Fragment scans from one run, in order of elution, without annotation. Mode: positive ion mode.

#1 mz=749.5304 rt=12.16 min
104.1064 5
323.0849 9
367.1115 58
425.3197 5
487.3588 100
549.3110 6
567.3242 53
749.5298 62

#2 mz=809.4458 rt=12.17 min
270.9847 20
299.1952 10
329.0265 12
525.3738 30
555.2186 100
556.2219 22
561.3943 30
581.2338 55
582.2366 11
809.4370 54

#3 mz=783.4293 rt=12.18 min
270.9849 10
273.1792 9
329.0262 5
555.2185 100
556.2216 29
557.2184 6
783.4256 42

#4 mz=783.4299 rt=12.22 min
270.9848 11
273.1791 10
329.0268 5
555.2187 100
556.2219 26
557.2197 5
783.4261 44

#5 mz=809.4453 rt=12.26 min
270.9848 18
299.1950 9
329.0265 9
525.3726 8
555.2183 100
556.2216 28
561.3944 17
581.2340 63
582.2374 18
809.4387 64

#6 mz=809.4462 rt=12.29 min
270.9850 18
273.1793 7
299.1948 10
329.0265 9
555.2184 100
556.2220 23
561.3948 19
581.2338 59
582.2386 14
809.4385 78

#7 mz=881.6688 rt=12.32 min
323.0864 4
367.1131 5
411.1376 5
455.1636 10
499.1902 5
513.3753 4
531.3842 4
575.4101 15
619.4372 14
881.6678 100

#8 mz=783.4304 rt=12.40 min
270.9844 11
273.1786 10
329.0263 6
555.2180 100
556.2210 24
783.4249 45

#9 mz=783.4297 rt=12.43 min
270.9847 12
273.1788 11
329.0261 4
555.2181 100
556.2214 21
783.4253 47

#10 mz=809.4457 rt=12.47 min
270.9846 17
273.1779 7
299.1938 9
329.0261 8
367.1098 5
455.1601 6
555.2183 100
561.3937 29
581.2344 66
809.4362 89

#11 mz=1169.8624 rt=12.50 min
227.1991 7
247.2703 3
249.9826 3
389.7089 3
457.8853 3
511.5427 4
633.7314 3
946.1151 3
1072.3292 4
1169.8567 100

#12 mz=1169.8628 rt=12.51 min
137.9799 3
186.1395 3
227.1991 8
268.3250 3
291.2811 3
334.3706 3
638.9617 3
828.5674 3
955.9546 3
1169.8593 100

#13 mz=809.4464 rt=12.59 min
270.9850 19
273.1793 6
299.1939 11
329.0256 8
535.2958 5
555.2186 98
556.2180 5
561.3944 27
581.2338 74
809.4380 100

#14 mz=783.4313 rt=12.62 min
270.9846 9
273.1793 9
329.0264 5
555.2180 100
556.2205 11
783.4255 47

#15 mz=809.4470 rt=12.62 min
270.9851 22
273.1796 8
299.1958 11
329.0251 13
555.2191 100
561.3958 19
581.2349 76
582.2322 4
809.4391 82

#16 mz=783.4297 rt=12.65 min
270.9844 10
273.1789 9
329.0270 4
555.2177 100
556.2198 9
783.4244 48

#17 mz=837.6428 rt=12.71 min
323.0846 2
367.1095 2
411.1353 3
455.1636 3
531.3847 5
532.3809 2
575.4106 5
576.4077 2
582.2320 2
837.6388 100

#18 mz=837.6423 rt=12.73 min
323.0853 1
367.1110 2
411.1359 2
455.1611 1
469.3459 1
531.3839 2
532.3818 2
575.4112 3
576.4078 1
837.6401 100

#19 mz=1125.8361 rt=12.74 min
117.1057 2
227.1989 3
270.7590 2
302.0883 2
312.9998 2
329.0191 2
562.6154 2
593.0574 2
649.4105 2
1125.8337 100

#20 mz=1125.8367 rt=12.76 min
59.0811 2
138.1532 2
201.9019 2
227.2001 3
481.8950 2
535.8978 2
664.5177 2
678.3318 2
721.3464 2
1125.8335 100

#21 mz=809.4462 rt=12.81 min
270.9851 19
273.1787 8
299.1952 12
329.0265 11
555.2191 100
556.2196 9
561.3953 15
581.2343 90
582.2352 7
809.4394 88

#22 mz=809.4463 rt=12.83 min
270.9845 22
273.1786 10
288.9944 4
299.1942 14
329.0261 10
555.2181 100
556.2257 7
561.3936 15
581.2340 86
809.4384 76

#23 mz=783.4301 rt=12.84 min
270.9851 10
273.1795 8
285.2411 4
555.2188 100
783.4258 50

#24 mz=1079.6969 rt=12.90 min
105.8977 4
309.2776 14
310.2817 8
337.3091 8
338.3129 7
658.7515 3
769.0438 5
883.0888 3
1037.0004 3
1079.6887 100

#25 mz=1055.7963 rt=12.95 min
69.0726 2
198.1798 2
225.2522 2
312.0766 2
318.8871 2
411.2961 2
709.5681 2
834.8746 2
836.5820 2
1055.7902 100

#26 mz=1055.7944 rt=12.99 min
56.9699 2
84.0217 2
88.0120 2
93.1174 2
110.9958 2
235.9104 2
265.1411 2
472.7704 2
682.9805 2
1055.7893 100

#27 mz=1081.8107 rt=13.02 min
89.9101 2
119.0285 3
119.8842 2
215.8777 2
221.1850 2
227.1997 3
420.3586 2
509.0403 2
992.9385 2
1081.8113 100

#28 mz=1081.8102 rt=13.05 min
168.1026 1
226.8182 1
227.2004 3
483.2479 1
538.0923 1
575.5168 1
745.7916 1
1038.8937 1
1042.7423 1
1081.8077 100

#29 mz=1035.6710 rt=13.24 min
167.1750 3
309.2772 9
310.2803 13
311.2808 4
337.3091 5
338.3094 6
339.3147 3
613.8340 4
794.5059 3
1035.6624 100

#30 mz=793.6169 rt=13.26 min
198.9739 1
300.8012 1
323.0852 3
367.1118 9
411.1366 5
487.3597 6
531.3848 12
532.3887 2
611.3576 3
793.6161 100

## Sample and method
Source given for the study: environmental samples
Mass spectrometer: LTQ Orbitrap Elite
This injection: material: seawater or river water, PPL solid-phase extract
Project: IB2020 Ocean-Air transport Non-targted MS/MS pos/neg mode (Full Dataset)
